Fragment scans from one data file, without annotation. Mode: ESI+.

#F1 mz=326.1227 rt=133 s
strong (>30%): 123.037 136.068 148.067 165.047 176.058 280.109 308.104
medium (5-30%): 69.028 97.022 107.042 119.042 127.031 144.056 147.036 161.059 182.073 194.072 262.099

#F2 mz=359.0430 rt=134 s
strong (>30%): 269.040 301.029
medium (5-30%): 126.967 131.996 138.045 146.012 160.025 199.982 204.016 225.997 255.025 257.040 315.045
weak (<5%): 134.011 177.084 243.023 270.044 271.058

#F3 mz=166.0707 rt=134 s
strong (>30%): 96.046 124.043 149.038
medium (5-30%): 42.030 77.033 78.036 91.047 92.051 95.042 107.016 120.046 123.037 135.023
weak (<5%): 69.038 94.058 110.027 119.040 120.072

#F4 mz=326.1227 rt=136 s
strong (>30%): 123.036 136.067 144.057 148.067 165.046 280.109 308.103
medium (5-30%): 69.027 85.021 87.024 97.020 107.042 119.042 127.030 176.057 182.072 194.071 262.097

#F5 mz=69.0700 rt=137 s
strong (>30%): 41.033
medium (5-30%): 42.029
weak (<5%): 53.031

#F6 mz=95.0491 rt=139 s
strong (>30%): 77.032
medium (5-30%): 51.018 55.012
weak (<5%): 41.034 65.032 67.049

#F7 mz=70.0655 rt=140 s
strong (>30%): 41.034 43.049 54.029
medium (5-30%): 42.033 53.009 53.034 55.035 68.043

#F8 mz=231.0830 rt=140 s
strong (>30%): 70.059 84.074 142.077 144.084
medium (5-30%): 58.060 60.039 60.075 68.043 109.068 116.102 123.082 124.036 125.071 127.077 130.077 131.119 143.080 189.112

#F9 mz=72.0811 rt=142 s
strong (>30%): 42.029 44.044 55.048 56.044 57.051
weak (<5%): 53.034 55.949

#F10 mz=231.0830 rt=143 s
strong (>30%): 84.076
medium (5-30%): 56.961 58.060 60.040 60.075 70.061 71.064 72.076 82.060 98.054 114.048 123.087 126.090 127.060 127.081 143.087 144.082 144.108

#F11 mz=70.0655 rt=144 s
strong (>30%): 41.036 42.031 43.051 68.045
medium (5-30%): 40.023 42.037 44.046 53.034 54.037

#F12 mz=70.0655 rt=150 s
strong (>30%): 70.063
medium (5-30%): 41.036 42.033 43.052 53.036
weak (<5%): 40.024 54.030 55.038 55.047 58.970 68.046

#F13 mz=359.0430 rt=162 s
strong (>30%): 269.047 359.041
medium (5-30%): 132.003 138.051 146.017 175.045 176.064 199.991 201.029 204.023 226.003 255.034 257.046 270.049 297.041 301.036 315.053
weak (<5%): 283.027

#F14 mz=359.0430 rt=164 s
strong (>30%): 269.046 359.042
medium (5-30%): 199.990 201.027 204.022 255.031 257.045 301.035 315.052
weak (<5%): 126.974 132.003 145.010 174.012 177.059 177.090 241.012 283.022 323.016

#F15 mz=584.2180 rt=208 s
strong (>30%): 316.135
medium (5-30%): 159.027 291.067 317.138
weak (<5%): 196.088

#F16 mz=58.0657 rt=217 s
strong (>30%): 42.035 43.043
medium (5-30%): 41.039 56.050 58.066

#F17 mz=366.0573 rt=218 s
strong (>30%): 126.970 190.016 278.031
medium (5-30%): 84.080 85.030 98.974 110.070 110.975 112.992 176.968 179.955 194.019 208.027 250.039 262.031 286.033 306.028 366.060

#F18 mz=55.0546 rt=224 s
strong (>30%): 53.038

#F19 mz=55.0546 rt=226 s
strong (>30%): 53.039

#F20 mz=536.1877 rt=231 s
strong (>30%): 192.065 209.091
medium (5-30%): 94.065 136.075 146.060 150.054 193.067 210.094
weak (<5%): 120.044 163.087 174.054 369.223

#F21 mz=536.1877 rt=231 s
strong (>30%): 192.065 209.091
medium (5-30%): 94.065 136.075 210.094
weak (<5%): 43.018 118.063 120.042 146.059 150.055 163.084 164.070 274.086 369.226

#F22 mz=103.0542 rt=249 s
strong (>30%): 77.027
medium (5-30%): 51.013

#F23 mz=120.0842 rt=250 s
strong (>30%): 77.028 103.043
medium (5-30%): 91.042 93.058
weak (<5%): 42.025 51.013 102.034

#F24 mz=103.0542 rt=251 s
strong (>30%): 77.027
medium (5-30%): 51.013

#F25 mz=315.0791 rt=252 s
strong (>30%): 182.027 257.058
medium (5-30%): 98.084 100.009 136.023 137.091 153.996 156.012 203.034 209.060 212.039 239.047
weak (<5%): 72.070 108.029 158.010 165.032 188.036 255.031

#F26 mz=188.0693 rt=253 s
strong (>30%): 55.006 71.056 84.030 84.069 85.053 86.048 86.085 88.028 96.033 98.035 107.071 114.093 115.038 118.049 142.048
medium (5-30%): 124.060 143.057 146.047

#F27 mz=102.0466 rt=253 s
strong (>30%): 76.019 77.027
medium (5-30%): 50.005 51.013 52.020 56.040 63.012 74.003
weak (<5%): 60.974 75.010 87.010

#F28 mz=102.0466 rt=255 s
strong (>30%): 76.019 77.027
medium (5-30%): 50.005 51.013 52.021 56.039 63.012 74.003
weak (<5%): 60.975 75.012

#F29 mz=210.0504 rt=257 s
strong (>30%): 92.038 118.979 120.064 136.059 148.061 149.096 164.056 166.066 168.065 192.083
medium (5-30%): 94.051 99.077 122.033 162.072 175.111 190.167 191.012 201.096

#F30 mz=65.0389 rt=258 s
strong (>30%): 48.963 51.011 60.996 63.012
medium (5-30%): 44.971 49.214

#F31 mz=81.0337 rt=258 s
strong (>30%): 53.028
medium (5-30%): 51.013 52.016 54.031 78.030
weak (<5%): 42.024 50.005 52.988 63.011 79.034

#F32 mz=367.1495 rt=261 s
strong (>30%): 144.067 156.067 188.055 229.081 230.064 247.093
medium (5-30%): 130.050 202.070 205.082 212.053 254.066 258.097 264.970 294.115 314.085 331.112 332.096 350.107

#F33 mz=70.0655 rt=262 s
strong (>30%): 41.029 43.045 68.039
medium (5-30%): 54.022 55.031

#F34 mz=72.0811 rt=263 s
strong (>30%): 42.025 55.045 56.040 57.047
medium (5-30%): 44.040

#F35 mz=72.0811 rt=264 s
strong (>30%): 42.025 55.044 56.039 57.047
medium (5-30%): 44.041 53.029 55.947 70.054
weak (<5%): 44.004

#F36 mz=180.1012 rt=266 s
strong (>30%): 108.068
medium (5-30%): 93.045 134.083 135.089
weak (<5%): 83.057 99.012 119.060 162.076

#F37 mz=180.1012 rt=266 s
strong (>30%): 108.068
medium (5-30%): 93.044 134.082 135.089
weak (<5%): 59.037 73.016 83.941 134.055 149.031 165.064

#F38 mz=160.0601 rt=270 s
strong (>30%): 42.025 45.024 56.039 60.034 74.048 86.048
medium (5-30%): 43.008 55.043 58.018 58.056 72.069 88.027 101.034 102.041 103.036 105.057 115.041 160.059

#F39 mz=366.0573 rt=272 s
strong (>30%): 156.065 190.002 229.083 230.065
medium (5-30%): 94.051 110.963 144.069 168.066 183.042 190.035 200.056 202.068 208.014 210.072 258.095 262.022 278.017 350.111

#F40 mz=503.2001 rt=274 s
strong (>30%): 251.045 375.091
medium (5-30%): 120.068 184.025 221.985 246.934 269.081 271.083 276.976 292.019 309.044 311.110 337.061 339.017 396.882 423.015 444.037 485.228

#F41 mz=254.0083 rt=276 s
strong (>30%): 70.053 82.003 88.009 109.000 112.066 120.069 147.001 163.135 164.023 174.037 190.020 191.012
medium (5-30%): 167.102 168.043 185.847 206.088 218.022 221.966

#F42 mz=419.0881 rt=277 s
strong (>30%): 120.068 174.038 188.053 253.993
medium (5-30%): 166.071 189.055 321.093 339.104
weak (<5%): 90.041 167.072 254.992

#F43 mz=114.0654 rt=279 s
strong (>30%): 42.025 44.041 72.926
medium (5-30%): 41.029 43.020 45.035 46.020 55.923 56.040 58.019 58.986 67.922 70.055 72.033 80.037 82.053 84.032 99.030

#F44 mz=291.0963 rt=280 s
strong (>30%): 158.045 160.062 199.071 245.077
medium (5-30%): 97.017 102.045 114.041 118.050 129.041 130.050 132.032 132.069 146.031 146.043 147.030 157.063 162.036 201.089

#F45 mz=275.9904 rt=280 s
strong (>30%): 85.017 196.020
medium (5-30%): 84.069 86.085 88.028 97.015 103.026 258.120
weak (<5%): 56.039 114.025 115.024 127.028 129.089 130.051 140.002 159.100 199.046 212.111

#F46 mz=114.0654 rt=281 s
strong (>30%): 42.025 44.041 72.926
medium (5-30%): 43.020 45.036 56.040 57.011 59.002 72.035 99.031
weak (<5%): 43.010 44.005 58.019 67.924 68.038 71.023 86.049 98.023

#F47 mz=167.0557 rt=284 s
strong (>30%): 104.053 121.079 124.046
medium (5-30%): 42.031 69.041 94.036 94.069 96.051 120.076 149.040
weak (<5%): 79.049 80.054 81.004 99.014 103.050 108.048 122.029 123.061

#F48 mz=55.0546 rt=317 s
strong (>30%): 54.938
medium (5-30%): 53.941

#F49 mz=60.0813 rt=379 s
strong (>30%): 44.051
medium (5-30%): 42.035 43.019 45.058 60.081
weak (<5%): 44.555

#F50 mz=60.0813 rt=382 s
strong (>30%): 44.051 45.058
medium (5-30%): 43.020 60.081
weak (<5%): 42.034 43.043

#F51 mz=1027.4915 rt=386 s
strong (>30%): 1027.489
medium (5-30%): 257.112 723.991 814.158 855.771
weak (<5%): 425.837 647.206 771.513 781.116 912.153

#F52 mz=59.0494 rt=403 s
strong (>30%): 43.019
medium (5-30%): 41.040 44.027 56.049
weak (<5%): 43.289 44.045

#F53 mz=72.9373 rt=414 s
strong (>30%): 42.035 55.935 72.938
medium (5-30%): 43.038 45.035 55.054 56.050 56.058 56.966 57.059 58.061
weak (<5%): 43.018 43.055 44.013 44.998 58.040

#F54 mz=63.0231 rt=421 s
strong (>30%): 61.008 63.023
weak (<5%): 46.017

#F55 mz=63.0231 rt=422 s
strong (>30%): 63.023
medium (5-30%): 61.007

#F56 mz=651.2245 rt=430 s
strong (>30%): 447.132
medium (5-30%): 243.042 430.105 448.136
weak (<5%): 188.069 205.098 316.061 402.114

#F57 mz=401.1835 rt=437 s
strong (>30%): 183.068 227.059
medium (5-30%): 99.012 125.026 155.036 155.073 197.110 221.003 227.121 285.098 286.138
weak (<5%): 57.070 96.995 127.005 134.029 139.042 242.133 267.081

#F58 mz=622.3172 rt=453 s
strong (>30%): 622.315
medium (5-30%): 494.219
weak (<5%): 320.153 325.149 339.000 387.131 418.002 437.166 453.244 476.208 489.078 495.234 553.019 604.299

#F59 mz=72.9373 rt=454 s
strong (>30%): 42.034 55.055 55.935 56.050 57.058 72.938
medium (5-30%): 40.032 41.039 44.996 56.966
weak (<5%): 43.036 44.050 56.430 57.279 57.986

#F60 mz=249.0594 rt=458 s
strong (>30%): 203.041 249.059
medium (5-30%): 118.996 128.999 160.060 161.000 231.044
weak (<5%): 70.029 70.064 88.078 98.097 117.059 135.069 202.995 213.031 213.990 231.107 234.830

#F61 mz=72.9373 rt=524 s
strong (>30%): 55.935 72.937
medium (5-30%): 42.035 44.050 55.055 56.053 57.059
weak (<5%): 43.037 44.980 44.996 45.035 45.053 56.964 58.062

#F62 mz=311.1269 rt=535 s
strong (>30%): 198.043
medium (5-30%): 84.960 152.038

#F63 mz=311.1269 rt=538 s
strong (>30%): 198.043
medium (5-30%): 84.960 152.038

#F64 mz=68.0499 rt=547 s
strong (>30%): 41.039 68.050
medium (5-30%): 40.019

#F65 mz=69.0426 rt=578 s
strong (>30%): 41.039 42.035 69.045

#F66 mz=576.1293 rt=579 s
strong (>30%): 397.070
medium (5-30%): 174.022 218.012 309.090 353.078 398.072
weak (<5%): 340.049

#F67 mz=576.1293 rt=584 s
strong (>30%): 397.069
medium (5-30%): 174.021 218.011 309.088 353.083 398.072
weak (<5%): 375.111 398.122

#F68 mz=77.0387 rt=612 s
strong (>30%): 51.023
medium (5-30%): 46.994 50.013
weak (<5%): 48.991

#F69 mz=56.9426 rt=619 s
strong (>30%): 42.034 56.943
medium (5-30%): 41.026
weak (<5%): 41.038

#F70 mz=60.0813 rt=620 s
strong (>30%): 44.050 45.058
medium (5-30%): 42.034 43.018 43.038

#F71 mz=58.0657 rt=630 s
strong (>30%): 41.039 42.034 43.042 58.066
weak (<5%): 43.440 43.953 55.936

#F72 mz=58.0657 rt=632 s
strong (>30%): 41.039 42.034 43.042 58.066
medium (5-30%): 56.051

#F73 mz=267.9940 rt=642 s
strong (>30%): 147.011 147.984 163.006
medium (5-30%): 226.965
weak (<5%): 56.963 70.065 79.051 84.080 86.098 111.089 119.918 120.975 135.011 139.055 178.977 190.017

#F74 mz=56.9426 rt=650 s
strong (>30%): 42.034 56.942

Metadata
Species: Homo sapiens
Acquired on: 6545 Q-TOF LC/MS
Project: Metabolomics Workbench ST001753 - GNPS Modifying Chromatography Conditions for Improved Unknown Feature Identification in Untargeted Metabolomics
